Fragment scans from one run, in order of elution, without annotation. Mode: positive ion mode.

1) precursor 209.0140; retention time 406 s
strong (>30%): 136.0172 138.0320 166.0262
medium (5-30%): 77.0408 84.9609 121.0285 123.0077 135.0085 139.0408 149.0250 151.0398 179.0331 181.0508 194.1058

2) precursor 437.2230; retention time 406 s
strong (>30%): 71.0793 131.0874 133.1007 147.1197 151.0811 153.0602 169.1032 169.1534 194.1339 220.0937 241.2138 367.0910 375.2460 377.2721

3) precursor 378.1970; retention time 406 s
strong (>30%): 100.1138 102.0686 112.0743 121.1023 123.0819 130.0966 135.0790 136.0868 179.1089 198.1314 201.1387 212.1678 257.1614 262.2166

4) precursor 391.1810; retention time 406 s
strong (>30%): 124.0297 159.1172 187.1492 249.1935 262.2336 274.2238 292.2236 292.2466 310.2411 318.2291 333.1638 352.1618 373.2038 379.3146

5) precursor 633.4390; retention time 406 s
strong (>30%): 167.0533 309.2659 326.1760 387.2216 448.1941 454.3010 467.6802 473.1006 541.4222 585.3616 603.2332 605.9054 616.2852 616.3694

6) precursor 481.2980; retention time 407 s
strong (>30%): 317.2519
medium (5-30%): 114.0885 114.0941 129.0660 129.0730 147.0817 149.1287 160.0829 289.2543 326.2916 335.2658 421.3667 439.3591 460.0199

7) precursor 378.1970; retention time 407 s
strong (>30%): 135.0808 179.1044 262.2174 334.1352 378.1972
medium (5-30%): 133.1024 151.0424 179.1145 180.1179 273.1588 319.1950 321.1789 335.1953 361.2339

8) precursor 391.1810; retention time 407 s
strong (>30%): 62.0625 114.0915 121.0407 195.1216 199.1048 213.2011 232.1027 292.2232 292.2410 310.2379 339.2180
medium (5-30%): 219.1011 333.1727 361.3025

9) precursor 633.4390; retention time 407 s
strong (>30%): 184.0695 233.1140 245.1533 366.0848 379.7143 417.0756 420.0307 432.1545 446.3002 510.0637 555.2861 571.2266 591.1646 612.2973

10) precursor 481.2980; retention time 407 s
strong (>30%): 317.2463
medium (5-30%): 114.0907 130.0507 147.0790 151.0096 160.0779 194.0665 213.2034 228.1641 254.1278 318.2491 335.2611 441.2003 441.2301

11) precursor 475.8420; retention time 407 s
strong (>30%): 100.1212 114.0912 184.1760 198.1497 207.0701 210.1471 212.1740 232.1028 265.2384 268.2195 298.1918 341.1175 360.1112 369.6942

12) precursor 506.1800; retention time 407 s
strong (>30%): 149.0249 207.0661 265.1077
medium (5-30%): 266.1115
weak (<5%): 189.0537 208.0680 275.1233

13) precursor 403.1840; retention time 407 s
strong (>30%): 89.0592 121.1094 192.1685 193.1533 268.2250 279.2271 284.1295 290.1810 305.1312 312.2580 315.1964 363.1550 384.2640 403.1818

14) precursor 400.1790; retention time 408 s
strong (>30%): 135.0816
medium (5-30%): 109.0958 111.0463 111.0851 123.0842 139.1164 160.9892 185.1314 233.0435 291.1086 301.1464 313.1974 319.1758 400.1790

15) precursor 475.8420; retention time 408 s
strong (>30%): 114.0931 170.1587 184.1727
medium (5-30%): 162.9598 199.1576 201.2018 228.1677 272.1425 277.2289 297.2565 305.6852 309.2601 341.2432 349.2153

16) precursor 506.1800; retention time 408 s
strong (>30%): 149.0224 207.0665 265.1075
medium (5-30%): 149.0339 266.1173
weak (<5%): 150.0322 189.0562 208.0701 266.1052

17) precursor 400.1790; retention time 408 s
strong (>30%): 135.0815
medium (5-30%): 120.0867 141.0674 163.1351 176.0673 189.0542 207.0659 212.0491 213.0808 265.1082 268.1111 301.1966 382.2025 383.2502

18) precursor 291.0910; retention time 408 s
strong (>30%): 105.0330 105.0399
medium (5-30%): 77.0383 77.0421 107.0851 109.0657 129.0764 173.0626 175.1124 177.0526 185.0967 236.1446 245.1076 250.1717

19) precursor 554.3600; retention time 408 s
strong (>30%): 201.1236 204.0859 219.0996 257.1152 261.0391 265.1032 283.1848 306.1151 346.0571 397.8283 443.2593 454.1266 495.1486 554.3597

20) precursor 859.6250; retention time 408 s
strong (>30%): 859.6266
weak (<5%): 240.1890 397.2404 434.0977 511.1564 522.1069 531.0932 553.5822 571.1963 710.6522 716.2587 723.4912 814.4229 824.1491

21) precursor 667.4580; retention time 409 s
strong (>30%): 209.1608 263.0816 300.0993 324.2095 325.1449 355.2274 375.2355 378.2361 446.1713 493.2511 597.8073 610.3086 636.2380 650.2398

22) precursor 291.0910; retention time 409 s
strong (>30%): 105.0355 177.0518
medium (5-30%): 95.0473 105.0690 106.0359 126.1289 173.0545 173.0615 173.0715 185.0979 185.1067 203.1084 245.1172 259.1049

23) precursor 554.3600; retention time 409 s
strong (>30%): 112.1161 172.1204 208.0718 283.0903 299.1125 299.1382 313.1600 341.1563 393.2675 412.1183 428.7281 433.1559 510.3340 536.2855

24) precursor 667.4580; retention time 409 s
strong (>30%): 111.0291 160.0736 257.1958 286.1895 295.1828 384.1652 390.1665 445.2523 565.7369 595.1398 622.2682 637.3502 638.0627 641.2950

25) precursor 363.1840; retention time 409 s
strong (>30%): 105.0754 114.0976 126.0912 155.1357 157.1005 166.1309 185.1766 218.1319 275.2010 281.1734 290.1501 323.1393 327.2880 345.2129

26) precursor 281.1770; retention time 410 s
strong (>30%): 95.0529 95.0869 107.0504 123.0785 133.1004 135.1168 163.1377 171.1066 198.1283 226.1572 238.1648 251.1719 264.1841 266.1887

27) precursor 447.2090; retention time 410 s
strong (>30%): 135.0909 137.1316 149.0246 160.0836 205.0482 207.0707 216.0858 229.0472 243.1522 261.0809 261.1100 301.1836 365.1907 445.1344

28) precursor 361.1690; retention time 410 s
strong (>30%): 224.1094 259.1720 265.1795 303.1606 344.1259 361.1692
medium (5-30%): 166.1158 263.1373 288.1979 302.1923 303.1473 305.1582 321.1743 343.1900

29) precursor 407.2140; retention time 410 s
strong (>30%): 407.2086
medium (5-30%): 95.0926 135.0788 167.0663 257.1818 263.0888 299.8465 319.2290 345.2450 347.1796 347.1924 347.2093 349.1943 389.2269

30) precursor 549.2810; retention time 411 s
strong (>30%): 549.2856
medium (5-30%): 137.1006 160.0748 189.0914 239.0907 275.2070 299.1321 330.7617 338.2459 385.2368 405.1647 422.6515 510.0675 531.3332

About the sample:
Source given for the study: cover crops
Preparation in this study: Root exudates analyzed by UPLC coupled to Xevo G2-XS Q-TOF mass spectrometer in fast DDA mode.
Material: root exudate
Study: CoverCrop RootExudates LCMS/MS DDA
Tags: cover crops
